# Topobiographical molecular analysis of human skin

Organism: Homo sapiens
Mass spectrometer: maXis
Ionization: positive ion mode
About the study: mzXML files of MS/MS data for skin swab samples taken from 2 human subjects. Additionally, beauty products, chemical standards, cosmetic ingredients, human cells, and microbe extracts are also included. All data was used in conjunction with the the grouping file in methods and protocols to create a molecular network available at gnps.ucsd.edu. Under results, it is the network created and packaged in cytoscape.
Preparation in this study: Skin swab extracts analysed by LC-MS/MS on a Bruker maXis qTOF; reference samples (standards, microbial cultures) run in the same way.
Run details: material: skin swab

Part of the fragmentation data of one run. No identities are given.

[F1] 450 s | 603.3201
mass=133.088, height=3;
mass=142.936, height=6;
mass=195.056, height=3;
mass=239.084, height=4;
mass=265.102, height=2;
mass=285.272, height=2;
mass=327.200, height=5;
mass=329.305, height=2;
mass=334.161, height=2;
mass=347.248, height=2;
mass=439.340, height=2;
mass=483.359, height=8;
mass=484.369, height=2;
mass=499.359, height=3;
mass=500.359, height=2;
mass=523.418, height=7;
mass=524.449, height=6;
mass=603.314, height=100

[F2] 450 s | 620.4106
mass=100.077, height=4;
mass=107.085, height=4;
mass=161.105, height=4;
mass=208.973, height=4;
mass=229.127, height=4;
mass=283.262, height=11;
mass=295.162, height=4;
mass=311.288, height=4;
mass=330.307, height=4;
mass=367.207, height=4;
mass=493.827, height=4;
mass=523.417, height=16;
mass=524.423, height=11;
mass=540.443, height=100;
mass=541.448, height=32;
mass=542.449, height=13;
mass=545.396, height=31;
mass=605.419, height=9

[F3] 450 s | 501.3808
mass=134.093, height=8;
mass=135.108, height=13;
mass=149.026, height=7;
mass=163.108, height=7;
mass=168.106, height=7;
mass=182.790, height=6;
mass=199.114, height=8;
mass=199.150, height=7;
mass=283.261, height=8;
mass=298.148, height=7;
mass=309.275, height=9;
mass=313.272, height=8;
mass=342.309, height=7;
mass=464.361, height=7;
mass=478.341, height=8;
mass=498.368, height=34;
mass=499.360, height=13;
mass=501.374, height=100

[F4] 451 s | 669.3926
mass=117.091, height=3;
mass=133.087, height=4;
mass=177.112, height=4;
mass=199.123, height=4;
mass=221.136, height=3;
mass=283.263, height=4;
mass=389.246, height=3;
mass=545.400, height=30;
mass=546.400, height=14;
mass=547.399, height=4;
mass=568.459, height=4;
mass=569.302, height=3;
mass=569.488, height=4;
mass=585.476, height=6;
mass=589.427, height=100;
mass=590.431, height=27;
mass=591.431, height=10;
mass=612.388, height=3

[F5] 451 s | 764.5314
mass=117.092, height=20;
mass=133.082, height=20;
mass=175.131, height=27;
mass=283.263, height=79;
mass=284.265, height=100;
mass=285.270, height=27;
mass=311.297, height=26;
mass=455.318, height=18;
mass=507.275, height=84;
mass=508.279, height=23;
mass=545.400, height=43;
mass=546.388, height=21;
mass=663.525, height=16;
mass=743.532, height=21;
mass=760.570, height=72;
mass=761.509, height=22;
mass=761.574, height=49;
mass=762.507, height=18

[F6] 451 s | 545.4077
mass=101.058, height=65;
mass=115.074, height=49;
mass=123.040, height=96;
mass=124.079, height=59;
mass=133.087, height=51;
mass=207.124, height=51;
mass=223.115, height=45;
mass=227.128, height=61;
mass=229.144, height=100;
mass=230.146, height=47;
mass=272.166, height=47;
mass=275.802, height=63;
mass=287.200, height=94;
mass=309.280, height=75;
mass=311.146, height=96;
mass=413.373, height=49;
mass=507.995, height=47;
mass=527.381, height=45

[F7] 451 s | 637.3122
mass=133.085, height=7;
mass=147.116, height=9;
mass=159.077, height=9;
mass=221.137, height=11;
mass=227.044, height=12;
mass=233.070, height=12;
mass=239.045, height=14;
mass=271.190, height=8;
mass=283.261, height=14;
mass=337.024, height=17;
mass=393.081, height=8;
mass=560.425, height=8;
mass=581.239, height=17;
mass=587.422, height=19;
mass=589.907, height=10;
mass=633.445, height=7;
mass=635.439, height=8;
mass=637.305, height=100

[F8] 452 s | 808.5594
mass=102.065, height=33;
mass=107.047, height=30;
mass=177.112, height=47;
mass=199.125, height=30;
mass=221.083, height=34;
mass=221.137, height=44;
mass=262.147, height=31;
mass=284.264, height=100;
mass=284.336, height=28;
mass=302.167, height=29;
mass=399.232, height=31;
mass=434.316, height=30;
mass=647.317, height=34;
mass=701.851, height=34;
mass=725.518, height=29;
mass=804.512, height=31;
mass=804.590, height=38;
mass=806.548, height=43

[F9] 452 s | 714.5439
mass=133.084, height=3;
mass=177.091, height=2;
mass=177.110, height=3;
mass=221.137, height=2;
mass=283.262, height=100;
mass=284.265, height=15;
mass=285.265, height=2;
mass=309.182, height=2;
mass=415.341, height=2;
mass=589.428, height=11;
mass=590.427, height=5;
mass=614.495, height=1;
mass=633.454, height=17;
mass=634.456, height=7;
mass=697.507, height=22;
mass=698.512, height=8;
mass=699.513, height=2;
mass=714.535, height=98

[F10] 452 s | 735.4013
mass=176.133, height=2;
mass=237.069, height=2;
mass=239.084, height=2;
mass=283.113, height=3;
mass=287.147, height=2;
mass=391.278, height=3;
mass=435.301, height=2;
mass=615.444, height=30;
mass=616.448, height=12;
mass=633.453, height=4;
mass=634.456, height=8;
mass=635.456, height=6;
mass=655.502, height=3;
mass=725.008, height=3;
mass=725.505, height=2;
mass=733.436, height=2;
mass=733.518, height=12;
mass=735.394, height=100

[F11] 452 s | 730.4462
mass=133.081, height=2;
mass=201.111, height=1;
mass=239.089, height=2;
mass=615.442, height=10;
mass=628.497, height=1;
mass=629.492, height=2;
mass=630.505, height=3;
mass=633.454, height=100;
mass=634.455, height=38;
mass=635.457, height=12;
mass=636.461, height=2;
mass=637.461, height=1;
mass=649.422, height=2;
mass=655.493, height=1;
mass=713.542, height=2;
mass=714.545, height=1;
mass=725.011, height=3;
mass=725.525, height=2

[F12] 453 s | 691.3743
mass=142.936, height=3;
mass=195.059, height=3;
mass=239.084, height=3;
mass=285.278, height=4;
mass=287.148, height=3;
mass=309.124, height=2;
mass=568.862, height=2;
mass=571.418, height=27;
mass=572.421, height=10;
mass=573.426, height=3;
mass=587.409, height=3;
mass=589.432, height=4;
mass=590.431, height=4;
mass=591.432, height=4;
mass=611.468, height=6;
mass=612.472, height=3;
mass=689.486, height=3;
mass=691.367, height=100

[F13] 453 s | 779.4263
mass=133.082, height=3;
mass=237.066, height=2;
mass=239.085, height=4;
mass=283.111, height=2;
mass=300.191, height=2;
mass=309.277, height=2;
mass=327.141, height=3;
mass=523.358, height=2;
mass=615.436, height=2;
mass=659.468, height=35;
mass=660.473, height=15;
mass=661.477, height=2;
mass=677.483, height=7;
mass=678.481, height=23;
mass=679.488, height=12;
mass=680.487, height=3;
mass=699.517, height=4;
mass=779.419, height=100

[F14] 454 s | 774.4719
mass=115.112, height=1;
mass=173.152, height=2;
mass=195.058, height=1;
mass=311.294, height=1;
mass=415.244, height=1;
mass=656.505, height=1;
mass=659.471, height=5;
mass=673.526, height=3;
mass=674.524, height=4;
mass=675.537, height=2;
mass=677.481, height=100;
mass=678.483, height=41;
mass=679.489, height=8;
mass=680.477, height=1;
mass=699.523, height=1;
mass=757.560, height=2

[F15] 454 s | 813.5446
mass=117.092, height=3;
mass=133.080, height=3;
mass=173.116, height=6;
mass=177.096, height=3;
mass=295.216, height=3;
mass=435.328, height=3;
mass=441.223, height=5;
mass=699.526, height=3;
mass=716.550, height=100;
mass=717.553, height=47;
mass=718.555, height=11;
mass=719.552, height=5;
mass=721.505, height=82;
mass=722.503, height=11;
mass=737.489, height=6;
mass=795.553, height=4;
mass=795.592, height=3;
mass=797.513, height=3

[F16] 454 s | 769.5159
mass=102.066, height=3;
mass=157.100, height=3;
mass=173.153, height=4;
mass=177.110, height=6;
mass=197.043, height=3;
mass=256.242, height=3;
mass=265.164, height=3;
mass=361.205, height=3;
mass=473.341, height=3;
mass=649.424, height=3;
mass=655.496, height=4;
mass=672.525, height=100;
mass=673.526, height=34;
mass=674.531, height=11;
mass=677.361, height=3;
mass=677.479, height=95;
mass=678.484, height=6;
mass=751.538, height=3

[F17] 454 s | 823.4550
mass=117.091, height=5;
mass=173.159, height=6;
mass=309.120, height=3;
mass=309.276, height=9;
mass=350.275, height=3;
mass=365.142, height=4;
mass=441.226, height=3;
mass=703.493, height=32;
mass=704.501, height=10;
mass=705.498, height=4;
mass=721.505, height=11;
mass=722.511, height=30;
mass=723.513, height=25;
mass=724.515, height=4;
mass=735.397, height=5;
mass=743.547, height=7;
mass=744.545, height=4;
mass=823.446, height=100

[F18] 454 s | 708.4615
mass=133.085, height=8;
mass=177.110, height=8;
mass=283.259, height=14;
mass=284.263, height=8;
mass=365.132, height=11;
mass=366.135, height=6;
mass=377.230, height=6;
mass=385.039, height=6;
mass=401.228, height=7;
mass=611.469, height=10;
mass=626.442, height=7;
mass=628.499, height=100;
mass=629.498, height=41;
mass=630.508, height=18;
mass=633.453, height=14;
mass=693.478, height=15;
mass=705.499, height=9;
mass=706.488, height=8

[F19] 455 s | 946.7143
mass=135.078, height=6;
mass=157.123, height=11;
mass=173.156, height=9;
mass=175.130, height=7;
mass=189.164, height=5;
mass=215.163, height=5;
mass=273.206, height=6;
mass=297.272, height=6;
mass=549.362, height=5;
mass=848.627, height=59;
mass=849.633, height=23;
mass=850.639, height=19;
mass=853.588, height=53;
mass=854.590, height=24;
mass=929.679, height=7;
mass=943.557, height=5;
mass=944.666, height=10;
mass=946.704, height=100

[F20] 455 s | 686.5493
mass=131.070, height=4;
mass=133.084, height=10;
mass=177.110, height=9;
mass=221.133, height=4;
mass=265.164, height=4;
mass=295.685, height=7;
mass=299.287, height=5;
mass=363.781, height=4;
mass=365.135, height=4;
mass=397.235, height=7;
mass=589.425, height=14;
mass=590.430, height=7;
mass=669.515, height=20;
mass=670.518, height=11;
mass=680.977, height=14;
mass=681.480, height=6;
mass=681.970, height=4;
mass=686.540, height=100

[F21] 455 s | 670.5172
mass=133.085, height=18;
mass=177.112, height=12;
mass=221.135, height=8;
mass=283.261, height=100;
mass=284.264, height=19;
mass=311.292, height=7;
mass=317.703, height=8;
mass=589.429, height=26;
mass=590.432, height=8;
mass=653.483, height=28;
mass=655.481, height=7;
mass=659.472, height=11;
mass=660.469, height=8;
mass=661.439, height=12;
mass=667.478, height=37;
mass=667.984, height=10;
mass=668.476, height=11;
mass=670.509, height=72

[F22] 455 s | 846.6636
mass=157.122, height=20;
mass=173.153, height=53;
mass=231.196, height=100;
mass=233.173, height=24;
mass=283.263, height=29;
mass=289.234, height=50;
mass=290.248, height=22;
mass=339.285, height=61;
mass=347.280, height=30;
mass=419.240, height=44;
mass=453.221, height=23;
mass=722.512, height=26;
mass=723.512, height=22;
mass=751.494, height=24;
mass=765.532, height=40;
mass=829.626, height=43;
mass=830.622, height=35;
mass=845.090, height=22

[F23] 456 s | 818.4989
mass=105.068, height=4;
mass=173.153, height=5;
mass=175.135, height=6;
mass=189.126, height=4;
mass=204.150, height=4;
mass=339.284, height=7;
mass=340.286, height=5;
mass=381.319, height=4;
mass=387.242, height=4;
mass=419.242, height=10;
mass=703.493, height=5;
mass=716.547, height=7;
mass=717.553, height=10;
mass=721.507, height=100;
mass=722.509, height=54;
mass=723.516, height=12;
mass=724.511, height=6;
mass=753.495, height=4

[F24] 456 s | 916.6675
mass=247.930, height=15;
mass=250.916, height=10;
mass=309.278, height=64;
mass=311.283, height=9;
mass=321.925, height=11;
mass=339.942, height=11;
mass=341.936, height=12;
mass=411.935, height=11;
mass=433.940, height=10;
mass=434.925, height=9;
mass=453.956, height=15;
mass=543.953, height=9;
mass=545.950, height=14;
mass=565.959, height=16;
mass=677.983, height=37;
mass=789.986, height=54;
mass=899.622, height=9;
mass=916.656, height=100

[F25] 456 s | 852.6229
mass=142.940, height=8;
mass=173.152, height=12;
mass=309.279, height=18;
mass=339.285, height=20;
mass=341.291, height=8;
mass=374.262, height=9;
mass=419.253, height=27;
mass=441.223, height=100;
mass=442.228, height=18;
mass=475.201, height=15;
mass=513.353, height=14;
mass=639.430, height=10;
mass=752.501, height=9;
mass=757.527, height=22;
mass=760.577, height=41;
mass=848.658, height=61;
mass=849.669, height=30;
mass=850.656, height=13

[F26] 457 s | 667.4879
mass=133.087, height=10;
mass=134.089, height=9;
mass=147.042, height=9;
mass=178.124, height=10;
mass=247.118, height=9;
mass=271.235, height=9;
mass=283.263, height=42;
mass=337.103, height=9;
mass=366.887, height=9;
mass=378.896, height=9;
mass=584.477, height=11;
mass=589.425, height=23;
mass=645.346, height=9;
mass=658.969, height=21;
mass=659.469, height=11;
mass=664.449, height=15;
mass=665.442, height=20;
mass=667.479, height=100

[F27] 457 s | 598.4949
mass=109.101, height=5;
mass=133.086, height=9;
mass=177.112, height=12;
mass=185.128, height=4;
mass=221.138, height=5;
mass=265.162, height=4;
mass=283.167, height=7;
mass=299.291, height=10;
mass=343.316, height=10;
mass=353.220, height=5;
mass=371.227, height=14;
mass=472.358, height=4;
mass=563.434, height=5;
mass=581.459, height=81;
mass=582.464, height=37;
mass=592.925, height=6;
mass=596.374, height=4;
mass=598.488, height=100

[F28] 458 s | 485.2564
mass=149.094, height=3;
mass=175.094, height=3;
mass=187.113, height=6;
mass=213.111, height=6;
mass=215.123, height=3;
mass=277.224, height=3;
mass=313.273, height=3;
mass=314.282, height=5;
mass=381.285, height=4;
mass=441.224, height=19;
mass=442.231, height=7;
mass=443.296, height=3;
mass=444.372, height=3;
mass=469.351, height=4;
mass=482.366, height=8;
mass=483.312, height=5;
mass=483.366, height=4;
mass=485.251, height=100

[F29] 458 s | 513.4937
mass=177.090, height=9;
mass=239.235, height=58;
mass=240.238, height=13;
mass=257.246, height=100;
mass=258.250, height=16;
mass=275.257, height=11;
mass=276.264, height=9;
mass=283.173, height=12;
mass=347.217, height=27;
mass=354.252, height=12;
mass=361.230, height=9;
mass=371.251, height=10;
mass=382.275, height=9;
mass=398.268, height=9;
mass=453.328, height=12;
mass=455.311, height=8;
mass=510.351, height=25;
mass=511.344, height=23

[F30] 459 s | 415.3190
mass=107.069, height=21;
mass=115.112, height=28;
mass=117.090, height=52;
mass=157.123, height=14;
mass=173.152, height=32;
mass=175.132, height=69;
mass=187.026, height=27;
mass=233.173, height=51;
mass=291.217, height=36;
mass=317.303, height=100;
mass=318.308, height=19;
mass=334.331, height=30;
mass=339.287, height=40;
mass=367.268, height=14;
mass=397.260, height=40;
mass=398.264, height=22;
mass=399.323, height=15;
mass=415.318, height=13
